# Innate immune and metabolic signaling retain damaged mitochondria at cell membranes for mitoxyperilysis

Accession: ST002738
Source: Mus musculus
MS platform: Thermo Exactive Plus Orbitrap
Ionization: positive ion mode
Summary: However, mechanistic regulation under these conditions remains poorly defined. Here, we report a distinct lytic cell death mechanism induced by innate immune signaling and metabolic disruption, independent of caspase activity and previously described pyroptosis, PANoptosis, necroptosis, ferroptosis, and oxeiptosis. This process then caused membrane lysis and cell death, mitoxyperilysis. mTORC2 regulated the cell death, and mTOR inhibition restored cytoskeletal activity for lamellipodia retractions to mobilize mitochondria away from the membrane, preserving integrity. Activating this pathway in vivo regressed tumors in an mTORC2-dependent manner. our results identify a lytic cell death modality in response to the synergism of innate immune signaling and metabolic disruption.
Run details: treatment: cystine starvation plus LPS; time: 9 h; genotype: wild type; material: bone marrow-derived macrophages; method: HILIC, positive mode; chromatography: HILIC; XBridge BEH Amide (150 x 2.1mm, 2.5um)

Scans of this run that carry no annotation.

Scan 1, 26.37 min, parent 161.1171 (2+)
55.0545: 51
57.0701: 92
59.0605: 71
60.0446: 77
72.0807: 174
84.0808: 86
87.0440: 1000
105.0700: 71
119.0189: 277
133.0648: 401

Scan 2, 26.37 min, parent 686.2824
176.0916: 200
177.0951: 78
186.0873: 49
204.0688: 37
221.1241: 245
222.1280: 74
246.1193: 292
247.1236: 131
263.1458: 1000
264.1500: 412

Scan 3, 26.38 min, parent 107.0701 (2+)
61.3316: 27
63.0442: 33
70.2731: 26
79.0542: 46
89.0596: 1000
91.0542: 55
101.5354: 27
107.0703: 57
114.1388: 28
115.9584: 27

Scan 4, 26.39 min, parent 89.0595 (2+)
58.0290: 217
67.0956: 26
71.0685: 52
71.1217: 26
72.0444: 106
72.0807: 149
82.2730: 27
89.0597: 1000
91.5081: 27
99.8243: 30

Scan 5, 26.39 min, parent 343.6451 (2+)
74.0600: 207
86.0599: 388
98.0600: 114
110.0600: 78
158.0811: 91
176.0916: 270
221.1241: 125
246.1192: 185
263.1457: 1000
264.1500: 131

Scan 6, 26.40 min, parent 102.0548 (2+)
56.0498: 1000
57.0701: 44
58.0654: 24
58.0735: 48
60.0446: 81
74.0600: 48
84.0443: 287
84.0807: 18
102.0549: 200

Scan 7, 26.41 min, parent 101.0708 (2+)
53.0025: 71
55.0545: 313
56.0498: 99
57.0701: 1000
59.0606: 643
60.0446: 153
72.0808: 61
83.0603: 32
84.0443: 46
101.0709: 158

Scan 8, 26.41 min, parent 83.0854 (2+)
53.0025: 35
53.0389: 34
55.0545: 1000
56.0497: 259
83.0855: 80

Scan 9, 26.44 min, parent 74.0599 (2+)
56.0497: 194
57.0337: 250
59.0368: 13
74.0600: 1000

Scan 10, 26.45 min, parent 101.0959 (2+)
53.0025: 69
55.0545: 323
56.0497: 84
57.0701: 1000
59.0606: 586
60.0446: 131
72.0807: 48
83.0491: 25
83.0603: 28
84.0443: 50

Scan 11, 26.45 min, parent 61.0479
61.0416: 166
61.0479: 1000

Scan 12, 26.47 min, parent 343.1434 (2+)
74.0600: 175
86.0599: 323
98.0600: 96
110.0600: 76
157.0131: 72
158.0811: 83
176.0916: 263
221.1241: 114
246.1192: 182
263.1457: 1000

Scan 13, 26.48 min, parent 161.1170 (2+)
57.0701: 198
59.0606: 70
60.0447: 87
72.0807: 206
87.0440: 1000
105.0699: 156
119.0189: 280
119.0856: 157
119.9674: 81
133.0648: 316

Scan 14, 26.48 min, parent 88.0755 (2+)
53.0388: 6
56.0497: 5
60.0446: 26
70.0651: 350
71.0492: 28
71.0684: 30
72.9980: 32
88.0756: 1000

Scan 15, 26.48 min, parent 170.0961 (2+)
70.0651: 13
92.0494: 86
93.0572: 80
111.0916: 108
124.0062: 37
124.0871: 28
152.0703: 5
170.0963: 1000

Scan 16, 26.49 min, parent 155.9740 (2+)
70.9579: 260
72.9371: 42
88.9683: 131
110.0713: 756
111.9843: 308
129.9950: 115
132.9582: 772
150.9688: 1000
155.9743: 98
173.9847: 43

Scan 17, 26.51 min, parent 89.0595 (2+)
58.0290: 227
72.0443: 75
72.0807: 172
74.0017: 28
75.6579: 29
77.6437: 32
78.9902: 33
79.4811: 30
89.0596: 1000
109.6025: 30

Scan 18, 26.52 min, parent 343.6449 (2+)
74.0600: 194
86.0599: 361
98.0600: 102
110.0600: 83
158.0811: 91
176.0916: 265
221.1241: 125
246.1192: 183
263.1456: 1000
264.1497: 137

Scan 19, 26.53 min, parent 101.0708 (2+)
53.0025: 74
55.0545: 341
56.0498: 106
57.0701: 1000
59.0494: 76
59.0606: 605
60.0446: 164
72.0807: 51
84.0443: 43
101.0709: 158

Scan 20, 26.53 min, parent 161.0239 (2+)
57.0700: 84
59.0493: 158
59.0606: 74
60.0446: 78
72.0807: 190
87.0440: 1000
105.0698: 164
119.0189: 213
133.0648: 460
144.1019: 174

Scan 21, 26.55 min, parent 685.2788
86.0599: 31
158.0810: 34
176.0916: 193
186.0871: 60
204.0687: 29
204.0976: 37
221.1241: 204
246.1192: 299
263.1456: 1000
302.1226: 34

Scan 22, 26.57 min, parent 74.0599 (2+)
56.0497: 204
57.0337: 275
74.0600: 1000

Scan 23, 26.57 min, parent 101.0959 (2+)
53.0025: 73
55.0545: 286
56.0498: 115
57.0701: 1000
59.0606: 658
60.0446: 151
72.0808: 59
83.0491: 34
83.0603: 28
84.0443: 47

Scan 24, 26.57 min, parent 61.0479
61.0416: 179
61.0479: 1000

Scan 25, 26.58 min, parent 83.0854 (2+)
53.0025: 34
53.0389: 32
55.0545: 1000
56.0498: 246
83.0855: 84

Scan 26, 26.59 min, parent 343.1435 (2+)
74.0600: 185
86.0599: 349
98.0600: 101
139.0025: 82
157.0131: 82
158.0811: 91
176.0916: 250
221.1241: 115
246.1192: 195
263.1457: 1000

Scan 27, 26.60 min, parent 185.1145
69.0700: 106
83.0855: 91
93.0698: 76
102.9986: 68
107.0855: 134
129.0181: 84
129.0704: 62
157.1014: 70
174.1105: 69
185.1147: 1000

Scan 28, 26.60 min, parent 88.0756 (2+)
53.0389: 16
56.0497: 6
60.0446: 24
70.0652: 369
71.0491: 20
71.0685: 34
72.9980: 24
88.0756: 1000

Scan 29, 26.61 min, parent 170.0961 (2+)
70.0651: 18
92.0494: 90
93.0572: 75
111.0916: 118
124.0064: 29
124.0868: 20
170.0964: 1000
175.9721: 6

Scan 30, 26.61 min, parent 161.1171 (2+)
60.0446: 70
72.0807: 252
87.0440: 1000
102.0549: 50
105.0699: 135
119.0190: 176
119.0856: 67
133.0647: 401
133.1012: 171
137.0296: 51

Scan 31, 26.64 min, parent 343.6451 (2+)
74.0600: 202
86.0599: 370
98.0600: 113
157.0130: 86
158.0811: 86
176.0916: 277
221.1241: 122
246.1192: 180
263.1456: 1000
264.1497: 137

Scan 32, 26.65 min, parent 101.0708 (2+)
53.0025: 75
55.0545: 337
56.0498: 106
57.0701: 1000
59.0606: 616
60.0446: 140
72.0808: 56
83.0603: 31
84.0443: 53
101.0709: 167

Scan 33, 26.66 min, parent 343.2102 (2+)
74.0600: 224
86.0599: 390
98.0600: 117
110.0600: 88
139.0025: 97
158.0811: 87
176.0916: 211
221.1241: 207
246.1192: 278
263.1457: 1000

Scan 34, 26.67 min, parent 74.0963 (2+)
56.0498: 83
57.0338: 107
59.0368: 7
74.0964: 1000

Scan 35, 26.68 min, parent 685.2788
74.0600: 28
86.0600: 31
176.0916: 187
186.0872: 62
204.0689: 32
204.0977: 42
221.1242: 206
246.1192: 298
263.1457: 1000
302.1227: 37

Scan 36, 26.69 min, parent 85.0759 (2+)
56.0498: 13
56.4139: 13
57.0701: 16
58.0654: 144
67.0543: 52
67.8452: 12
68.0496: 338
85.0760: 1000
93.9389: 12
100.0119: 14

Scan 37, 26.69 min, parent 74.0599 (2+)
56.0498: 195
57.0338: 270
74.0600: 1000

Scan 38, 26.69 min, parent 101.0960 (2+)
53.0025: 65
55.0545: 299
56.0498: 109
57.0702: 1000
59.0606: 580
60.0446: 134
72.0808: 53
83.0492: 23
83.0603: 27
84.0444: 51

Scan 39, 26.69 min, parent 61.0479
61.0416: 177
61.0479: 1000

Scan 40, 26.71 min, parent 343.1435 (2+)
74.0600: 187
86.0600: 330
98.0600: 94
139.0025: 78
157.0131: 72
158.0811: 87
176.0916: 270
221.1241: 121
246.1192: 169
263.1457: 1000

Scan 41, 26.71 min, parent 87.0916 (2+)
53.0389: 15
59.0494: 29
59.0606: 53
70.0652: 627
87.0916: 1000

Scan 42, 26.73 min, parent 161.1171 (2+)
57.0701: 172
59.0605: 95
72.0807: 246
87.0440: 1000
105.0697: 110
119.0189: 288
119.0857: 185
133.0648: 478
133.1011: 90
144.1019: 261

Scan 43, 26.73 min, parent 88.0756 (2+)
56.0497: 6
60.0446: 25
70.0651: 326
71.0491: 26
71.0685: 40
72.9980: 38
88.0756: 1000

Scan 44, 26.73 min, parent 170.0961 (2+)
70.0651: 21
92.0494: 88
93.0572: 89
111.0916: 100
124.0061: 25
124.0868: 19
170.0963: 1000

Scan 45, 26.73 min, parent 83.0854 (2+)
53.0389: 50
55.0545: 1000
56.0497: 272
83.0855: 71

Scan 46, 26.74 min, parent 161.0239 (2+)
57.0701: 178
59.0606: 108
72.0807: 339
84.0807: 100
87.0440: 1000
119.0189: 363
119.0856: 118
133.0647: 499
133.1012: 94
144.1017: 97

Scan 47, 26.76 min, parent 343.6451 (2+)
74.0600: 205
86.0600: 367
98.0600: 111
157.0131: 95
158.0811: 86
176.0916: 266
221.1241: 134
246.1192: 175
263.1457: 1000
264.1497: 136

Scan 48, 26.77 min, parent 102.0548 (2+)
56.0497: 1000
57.0702: 50
58.0654: 21
58.0735: 50
59.0606: 20
60.0446: 90
74.0600: 53
84.0443: 270
102.0549: 215

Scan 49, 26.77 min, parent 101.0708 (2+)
53.0025: 77
55.0545: 341
56.0498: 121
57.0701: 1000
59.0606: 663
60.0446: 166
72.0808: 52
83.0603: 37
84.0443: 37
101.0709: 131

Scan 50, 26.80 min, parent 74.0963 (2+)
56.0498: 80
57.0338: 97
59.0368: 6
74.0964: 1000

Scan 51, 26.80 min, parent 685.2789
86.0600: 33
158.0811: 30
176.0917: 183
186.0872: 55
204.0688: 37
204.0975: 38
221.1241: 212
246.1192: 306
263.1457: 1000
302.1227: 41

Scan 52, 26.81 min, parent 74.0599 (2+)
56.0498: 198
57.0338: 241
74.0600: 1000

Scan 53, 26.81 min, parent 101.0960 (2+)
53.0025: 63
55.0545: 308
56.0498: 107
57.0702: 1000
59.0606: 643
60.0446: 128
72.0807: 49
83.0490: 35
83.0603: 45
84.0444: 51

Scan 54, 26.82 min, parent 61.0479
61.0416: 181
61.0479: 1000

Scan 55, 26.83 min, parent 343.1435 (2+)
74.0600: 186
86.0600: 326
98.0600: 105
139.0025: 81
157.0131: 101
158.0811: 83
176.0917: 253
221.1241: 118
246.1192: 183
263.1457: 1000

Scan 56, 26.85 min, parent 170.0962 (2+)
70.0651: 15
92.0494: 84
93.0572: 80
111.0916: 95
124.0064: 23
124.0869: 12
152.0703: 7
153.0697: 6
170.0964: 1000
175.9722: 6

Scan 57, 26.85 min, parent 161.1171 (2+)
59.0605: 89
60.0445: 108
72.0808: 83
84.0808: 80
87.0440: 1000
105.0699: 242
119.0189: 309
119.0855: 201
133.0647: 462
144.1019: 177

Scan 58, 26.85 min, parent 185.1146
57.0701: 64
69.0700: 151
73.0748: 64
92.8607: 61
97.0649: 101
107.0856: 141
129.0183: 112
131.9701: 65
167.1436: 77
185.1148: 1000

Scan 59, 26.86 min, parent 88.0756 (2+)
60.0446: 20
70.0652: 333
71.0492: 23
71.0686: 28
72.9980: 31
88.0756: 1000

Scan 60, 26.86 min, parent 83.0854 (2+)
53.0025: 29
53.0389: 43
55.0545: 1000
56.0498: 285
83.0855: 77

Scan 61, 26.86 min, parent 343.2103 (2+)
74.0600: 207
86.0600: 426
98.0600: 110
110.0600: 87
139.0025: 106
157.0131: 81
176.0916: 189
221.1242: 211
246.1193: 294
263.1457: 1000

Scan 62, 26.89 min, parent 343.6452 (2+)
74.0600: 188
86.0600: 369
98.0600: 120
157.0131: 102
158.0811: 86
176.0916: 273
221.1241: 130
246.1193: 183
263.1457: 1000
264.1500: 134

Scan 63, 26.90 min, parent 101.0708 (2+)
53.0025: 66
55.0545: 344
56.0498: 107
57.0701: 1000
59.0606: 627
60.0446: 148
72.0808: 68
83.0603: 35
84.0444: 38
101.0709: 150

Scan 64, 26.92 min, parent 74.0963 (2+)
56.0498: 72
57.0338: 102
74.0964: 1000

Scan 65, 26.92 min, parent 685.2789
86.0599: 28
158.0810: 26
176.0916: 197
186.0872: 61
203.1138: 28
204.0976: 40
221.1241: 214
246.1192: 300
263.1457: 1000
302.1227: 41

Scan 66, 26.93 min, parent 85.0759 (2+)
56.0497: 14
57.0701: 14
58.0654: 165
62.5680: 14
67.0543: 55
68.0495: 293
72.8010: 16
83.2407: 14
85.0760: 1000
95.6629: 13

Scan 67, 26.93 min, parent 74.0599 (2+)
56.0497: 184
57.0337: 239
74.0600: 1000

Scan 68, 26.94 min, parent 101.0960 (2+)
53.0025: 60
55.0545: 300
56.0498: 107
57.0701: 1000
59.0494: 77
59.0606: 606
60.0446: 142
72.0808: 56
83.0603: 42
84.0443: 37

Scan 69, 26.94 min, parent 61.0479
61.0416: 165
61.0479: 1000

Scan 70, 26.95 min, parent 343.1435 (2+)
74.0600: 180
86.0600: 319
98.0600: 98
139.0025: 95
157.0131: 97
158.0811: 85
176.0917: 272
221.1242: 114
246.1193: 195
263.1458: 1000

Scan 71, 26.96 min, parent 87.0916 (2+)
53.0389: 14
59.0494: 22
59.0606: 43
70.0652: 589
87.0916: 1000

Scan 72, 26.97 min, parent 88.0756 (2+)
53.0388: 5
56.0497: 9
60.0446: 31
70.0652: 316
71.0492: 22
71.0685: 30
72.9981: 37
88.0756: 1000

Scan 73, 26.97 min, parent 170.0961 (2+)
59.0605: 6
70.0651: 18
92.0494: 98
93.0572: 88
111.0916: 105
124.0062: 21
124.0868: 18
152.0706: 6
170.0963: 1000
175.9718: 7

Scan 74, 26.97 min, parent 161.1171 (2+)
57.0701: 154
59.0605: 106
72.0808: 247
84.0808: 93
87.0440: 1000
105.0699: 92
119.0191: 235
119.0855: 186
133.0647: 584
144.1020: 99

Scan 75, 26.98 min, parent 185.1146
55.0546: 83
69.0698: 85
83.0854: 104
97.0648: 96
107.0854: 65
109.1012: 56
121.1011: 80
129.0180: 86
129.0701: 71
185.1148: 1000

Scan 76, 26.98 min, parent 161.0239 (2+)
57.0701: 198
59.0605: 92
72.0807: 261
87.0440: 1000
105.0697: 98
119.0189: 311
119.0854: 86
133.0648: 592
133.1012: 94
144.1018: 194

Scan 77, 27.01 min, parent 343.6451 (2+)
74.0600: 196
86.0599: 361
98.0599: 115
157.0130: 112
158.0811: 89
176.0916: 266
221.1241: 125
246.1192: 190
263.1456: 1000
264.1496: 138

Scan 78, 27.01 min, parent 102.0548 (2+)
56.0498: 1000
57.0702: 51
58.0654: 15
58.0735: 46
60.0446: 96
74.0600: 45
84.0443: 271
84.0807: 17
85.0648: 13
102.0549: 184

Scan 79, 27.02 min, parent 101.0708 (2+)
53.0025: 75
55.0545: 320
56.0498: 116
57.0701: 1000
59.0606: 612
60.0446: 141
72.0808: 56
83.0603: 38
84.0443: 56
101.0709: 174

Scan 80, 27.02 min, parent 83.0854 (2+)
53.0025: 32
53.0389: 41
55.0545: 1000
56.0498: 220
83.0854: 77

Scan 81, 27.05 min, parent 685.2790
86.0600: 31
158.0811: 28
176.0917: 187
186.0872: 55
204.0688: 34
204.0979: 36
221.1242: 190
246.1193: 320
263.1458: 1000
302.1227: 32

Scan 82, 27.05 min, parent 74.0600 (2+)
56.0498: 184
57.0338: 234
59.0368: 13
74.0600: 1000

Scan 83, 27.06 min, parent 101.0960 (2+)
53.0025: 49
55.0546: 324
56.0498: 111
57.0702: 1000
59.0494: 78
59.0606: 588
60.0446: 116
72.0808: 54
83.0490: 18
84.0443: 44

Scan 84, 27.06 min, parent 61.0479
61.0417: 176
61.0480: 1000

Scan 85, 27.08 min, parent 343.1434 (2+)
74.0600: 191
86.0600: 348
98.0600: 101
139.0026: 112
157.0131: 103
158.0811: 89
176.0917: 260
221.1242: 114
246.1193: 189
263.1458: 1000

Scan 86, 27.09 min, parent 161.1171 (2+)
57.0702: 72
59.0606: 69
72.0808: 71
87.0440: 1000
102.0549: 63
105.0700: 129
119.0190: 334
119.0855: 77
133.0646: 271
144.1021: 133

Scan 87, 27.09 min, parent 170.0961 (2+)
70.0652: 20
92.0494: 94
93.0572: 74
111.0916: 102
124.0063: 22
124.0869: 18
152.0705: 7
153.0701: 5
170.0964: 1000

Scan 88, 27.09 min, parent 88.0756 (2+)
53.0389: 8
60.0446: 22
68.0495: 7
70.0652: 327
71.0491: 15
71.0685: 35
72.9981: 36
88.0756: 1000

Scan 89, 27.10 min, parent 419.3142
57.0701: 568
71.0856: 1000
85.1011: 472
149.0233: 940

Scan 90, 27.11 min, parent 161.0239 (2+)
57.0702: 100
59.0606: 183
60.0446: 111
72.0808: 288
84.0806: 90
87.0440: 1000
105.0699: 203
119.0190: 254
119.0856: 90
133.0649: 539

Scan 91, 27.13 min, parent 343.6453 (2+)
74.0600: 203
86.0600: 363
98.0600: 116
139.0026: 122
157.0131: 180
176.0917: 274
221.1242: 147
246.1193: 192
263.1458: 1000
264.1499: 141

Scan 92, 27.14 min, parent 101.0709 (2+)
53.0026: 72
55.0545: 355
56.0498: 95
57.0702: 1000
59.0606: 565
60.0446: 143
72.0808: 67
83.0603: 30
84.0443: 40
101.0709: 142

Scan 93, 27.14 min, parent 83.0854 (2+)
53.0025: 30
53.0389: 31
55.0545: 1000
56.0498: 184
83.0855: 75

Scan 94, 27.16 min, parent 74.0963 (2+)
56.0498: 70
57.0338: 104
74.0964: 1000

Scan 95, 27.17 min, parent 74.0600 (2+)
56.0498: 199
57.0338: 279
59.0368: 17
74.0600: 1000
91.6236: 16

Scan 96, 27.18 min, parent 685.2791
60.0559: 26
86.0600: 38
176.0917: 176
186.0873: 52
204.0689: 39
204.0977: 38
221.1242: 209
246.1194: 311
263.1458: 1000
302.1225: 28

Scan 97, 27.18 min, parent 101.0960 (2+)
53.0025: 66
55.0545: 321
56.0498: 117
57.0702: 1000
59.0606: 605
60.0446: 123
72.0808: 50
83.0491: 20
83.0603: 30
84.0444: 48

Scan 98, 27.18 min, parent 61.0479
61.0416: 175
61.0479: 1000

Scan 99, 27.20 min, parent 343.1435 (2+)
74.0600: 179
86.0600: 310
98.0600: 94
139.0026: 112
157.0131: 131
158.0811: 91
176.0917: 266
221.1242: 126
246.1193: 192
263.1457: 1000

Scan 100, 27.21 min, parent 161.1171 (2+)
60.0445: 154
72.0807: 190
84.0807: 89
87.0440: 1000
105.0698: 93
119.0189: 242
119.0856: 99
133.0646: 478
133.1011: 87
144.1018: 86

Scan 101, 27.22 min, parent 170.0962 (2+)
68.0495: 7
70.0651: 18
92.0494: 79
93.0572: 89
111.0916: 121
124.0063: 25
124.0869: 16
170.0963: 1000

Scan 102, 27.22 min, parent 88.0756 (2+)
56.0498: 5
60.0446: 21
70.0652: 324
71.0492: 21
71.0685: 31
72.9981: 27
88.0756: 1000
91.6235: 5

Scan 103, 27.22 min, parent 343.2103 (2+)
74.0600: 211
86.0600: 411
98.0600: 124
110.0600: 76
139.0025: 152
157.0131: 112
176.0917: 216
221.1242: 205
246.1193: 270
263.1457: 1000

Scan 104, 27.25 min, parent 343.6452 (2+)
74.0600: 211
86.0600: 384
98.0600: 103
139.0025: 102
157.0131: 156
176.0916: 255
221.1241: 115
246.1193: 192
263.1457: 1000
264.1500: 129

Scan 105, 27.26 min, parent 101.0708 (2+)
53.0025: 70
55.0545: 334
56.0497: 114
57.0701: 1000
59.0494: 79
59.0606: 598
60.0446: 131
72.0807: 54
84.0443: 50
101.0709: 133

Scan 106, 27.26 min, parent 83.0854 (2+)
53.0025: 32
53.0388: 36
55.0545: 1000
56.0498: 260
83.0855: 107

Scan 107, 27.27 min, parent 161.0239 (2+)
57.0701: 198
72.0807: 179
84.0807: 65
87.0440: 1000
105.0698: 152
119.0189: 275
119.0856: 86
133.0646: 424
133.1011: 74
144.1017: 92

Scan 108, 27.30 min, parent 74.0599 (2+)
56.0498: 187
57.0338: 278
74.0600: 1000

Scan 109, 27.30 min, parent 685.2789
86.0600: 37
158.0812: 29
176.0917: 178
186.0873: 53
204.0688: 38
204.0977: 44
221.1243: 197
246.1194: 277
263.1458: 1000
302.1228: 33

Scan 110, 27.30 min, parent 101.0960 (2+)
53.0025: 79
55.0545: 332
56.0498: 110
57.0702: 1000
59.0494: 78
59.0606: 595
60.0446: 137
72.0807: 51
83.0604: 30
84.0443: 51

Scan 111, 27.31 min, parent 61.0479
61.0417: 176
61.0480: 1000

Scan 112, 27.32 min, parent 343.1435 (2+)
74.0600: 184
86.0600: 323
98.0600: 99
139.0025: 107
157.0131: 138
158.0811: 91
176.0917: 281
221.1242: 113
246.1193: 165
263.1458: 1000

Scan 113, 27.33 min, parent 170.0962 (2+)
68.0496: 6
70.0651: 16
92.0495: 79
93.0573: 82
111.0917: 125
124.0063: 25
124.0869: 15
152.0708: 8
170.0964: 1000
175.9722: 6

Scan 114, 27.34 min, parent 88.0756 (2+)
56.0497: 6
60.0446: 27
70.0652: 324
71.0492: 29
71.0685: 35
72.9980: 38
88.0756: 1000

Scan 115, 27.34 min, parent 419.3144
57.0701: 494
71.0855: 1000
85.1011: 528
149.0233: 930

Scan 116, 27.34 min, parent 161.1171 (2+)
57.0701: 144
59.0606: 84
72.0808: 143
84.0807: 78
87.0440: 1000
119.0190: 333
119.0855: 84
133.0648: 347
133.1013: 145
144.1020: 78

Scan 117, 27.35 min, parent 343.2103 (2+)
74.0600: 212
86.0600: 381
98.0600: 126
139.0025: 171
157.0131: 127
158.0811: 81
176.0917: 202
221.1242: 180
246.1192: 287
263.1457: 1000

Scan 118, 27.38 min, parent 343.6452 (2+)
74.0600: 218
86.0600: 385
98.0600: 99
139.0026: 118
157.0131: 153
176.0917: 295
221.1242: 125
246.1193: 192
263.1458: 1000
264.1501: 138
